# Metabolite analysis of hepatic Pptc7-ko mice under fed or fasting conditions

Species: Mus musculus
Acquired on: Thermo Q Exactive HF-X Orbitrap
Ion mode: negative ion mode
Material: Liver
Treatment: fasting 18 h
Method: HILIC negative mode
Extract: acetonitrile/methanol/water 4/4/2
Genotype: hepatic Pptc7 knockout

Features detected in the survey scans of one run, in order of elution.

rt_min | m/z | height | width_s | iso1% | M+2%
15.27 | 393.9038 | 1.8e6 | 419 | - | -
15.27 | 688.7129 | 1.5e6 | 220 | - | -
15.27 | 214.9679 | 1.3e6 | 469 | - | -
15.27 | 690.7106 | 8.3e5 | 36 | - | -
15.27 | 471.8820 | 7.5e5 | 113 | - | -
15.27 | 414.8743 | 6.2e5 | 73 | - | -
15.28 | 412.8244 | 5.4e6 | 355 | - | -
15.30 | 96.9685 | 1.8e6 | 11 | - | -
15.31 | 237.9499 | 1.6e6 | 512 | - | -
15.31 | 140.9852 | 1.4e6 | 4 | - | -
15.31 | 154.9659 | 8.9e5 | 9 | - | -
15.31 | 172.9160 | 7.7e5 | 11 | - | -
15.33 | 76.9689 | 1.3e6 | 11 | - | -
15.33 | 136.9349 | 8.0e5 | 26 | - | -
15.36 | 156.9432 | 1.8e6 | 406 | - | -
15.37 | 173.0002 | 7.3e5 | 17 | - | -
15.40 | 140.9852 | 1.6e6 | 7 | - | -
15.42 | 95.9791 | 1.6e6 | 127 | - | -
15.42 | 116.9275 | 7.0e5 | 139 | - | -
15.44 | 155.0370 | 9.6e5 | 16 | - | -
15.47 | 96.9685 | 1.7e6 | 40 | - | -
15.49 | 140.9852 | 1.5e6 | 13 | - | -
15.49 | 91.0291 | 1.1e6 | 9 | - | -
15.51 | 82.9530 | 4.6e6 | 78 | - | -
15.51 | 84.9501 | 1.6e6 | 15 | - | -
15.52 | 136.9349 | 7.0e5 | 8 | - | -
15.58 | 136.9347 | 6.5e5 | 3 | - | -
15.59 | 136.9901 | 2.6e6 | 3 | - | -
15.59 | 84.9501 | 1.7e6 | 22 | - | -
15.59 | 91.0291 | 1.3e6 | 5 | - | -
15.62 | 154.8755 | 2.6e6 | 46 | - | -
15.63 | 120.0373 | 1.3e6 | 15 | - | -
15.67 | 91.0291 | 1.1e6 | 11 | - | -
15.67 | 140.9852 | 1.5e6 | 9 | - | -
15.67 | 294.8949 | 6.1e5 | 4 | - | -
15.74 | 134.0462 | 7.1e5 | 107 | - | -
15.75 | 136.9349 | 7.7e5 | 4 | - | -
15.78 | 120.0373 | 1.3e6 | 13 | - | -
15.78 | 287.9112 | 1.1e6 | 396 | - | -
15.80 | 154.9671 | 8.1e5 | 8 | - | -
15.81 | 155.9460 | 3.0e6 | 482 | - | -
15.81 | 235.9206 | 1.5e6 | 480 | - | -
15.81 | 233.1518 | 1.3e6 | 13 | - | -
15.81 | 136.9348 | 6.7e5 | 3 | - | -
15.82 | 136.9902 | 2.7e6 | 19 | - | -
15.88 | 140.9852 | 1.5e6 | 6 | - | -
15.88 | 74.0236 | 1.1e6 | 49 | - | -
15.88 | 154.9655 | 9.4e5 | 29 | - | -
15.88 | 101.0234 | 8.8e5 | 373 | - | -
15.88 | 172.9152 | 8.4e5 | 17 | - | -
15.89 | 88.0393 | 9.6e5 | 31 | - | -
15.89 | 136.9348 | 7.3e5 | 5 | - | -
15.90 | 76.9688 | 1.2e6 | 6 | - | -
15.91 | 91.0291 | 1.2e6 | 13 | - | -
15.91 | 73.0284 | 1.0e6 | 56 | - | -
15.92 | 214.9135 | 8.6e5 | 363 | - | -
15.92 | 196.9017 | 7.6e5 | 493 | - | -
15.96 | 140.9851 | 1.4e6 | 5 | - | -
15.98 | 120.0373 | 1.2e6 | 22 | - | -
16.01 | 154.9651 | 9.6e5 | 26 | - | -
16.01 | 172.9166 | 8.3e5 | 19 | - | -
16.02 | 136.9348 | 7.5e5 | 7 | - | -
16.03 | 103.0390 | 1.3e6 | 12 | - | -
16.03 | 173.0004 | 7.3e5 | 10 | - | -
16.04 | 76.9688 | 1.2e6 | 6 | - | -
16.07 | 136.9902 | 2.6e6 | 9 | - | -
16.09 | 75.0076 | 6.2e5 | 51 | - | -
16.11 | 174.9606 | 2.8e6 | 521 | - | -
16.11 | 96.9685 | 1.4e6 | 4 | - | -
16.12 | 140.9852 | 1.4e6 | 5 | - | -
16.13 | 136.9902 | 2.8e6 | 28 | - | -
16.14 | 103.0390 | 1.1e6 | 8 | - | -
16.14 | 115.0390 | 6.5e5 | 161 | - | -
16.15 | 124.0063 | 1.3e6 | 14 | - | -
16.15 | 140.9851 | 1.3e6 | 2 | - | -
16.15 | 78.9579 | 9.9e5 | 6 | - | -
16.18 | 88.0393 | 6.7e5 | 9 | - | -
16.19 | 155.0379 | 6.7e5 | 6 | - | -
16.20 | 91.0291 | 1.1e6 | 12 | - | -
16.21 | 76.9689 | 1.4e6 | 18 | - | -
16.22 | 172.9141 | 8.0e5 | 19 | - | -
16.25 | 210.9310 | 4.8e6 | 486 | - | -
16.25 | 551.7685 | 2.5e6 | 272 | - | -
16.25 | 294.9419 | 1.9e6 | 472 | - | -
16.25 | 295.9198 | 1.0e6 | 366 | - | -
16.25 | 366.8855 | 9.9e5 | 325 | - | -
16.26 | 490.8017 | 3.0e6 | 348 | - | -
16.26 | 84.9501 | 1.8e6 | 96 | - | -
16.27 | 136.9349 | 8.3e5 | 18 | - | -
16.30 | 154.9669 | 8.3e5 | 3 | - | -
16.33 | 509.8120 | 3.9e6 | 309 | - | -
16.33 | 630.7440 | 1.4e6 | 258 | - | -
16.33 | 120.0373 | 1.3e6 | 28 | - | -
16.33 | 547.8627 | 1.2e6 | 202 | - | -
16.34 | 491.8012 | 1.1e6 | 293 | - | -
16.37 | 233.9776 | 3.4e6 | 497 | - | -
16.37 | 373.8638 | 1.6e6 | 342 | - | -
16.37 | 353.8566 | 6.7e5 | 300 | - | -
16.38 | 103.0390 | 1.2e6 | 35 | - | -
16.39 | 469.8851 | 3.4e6 | 491 | - | -
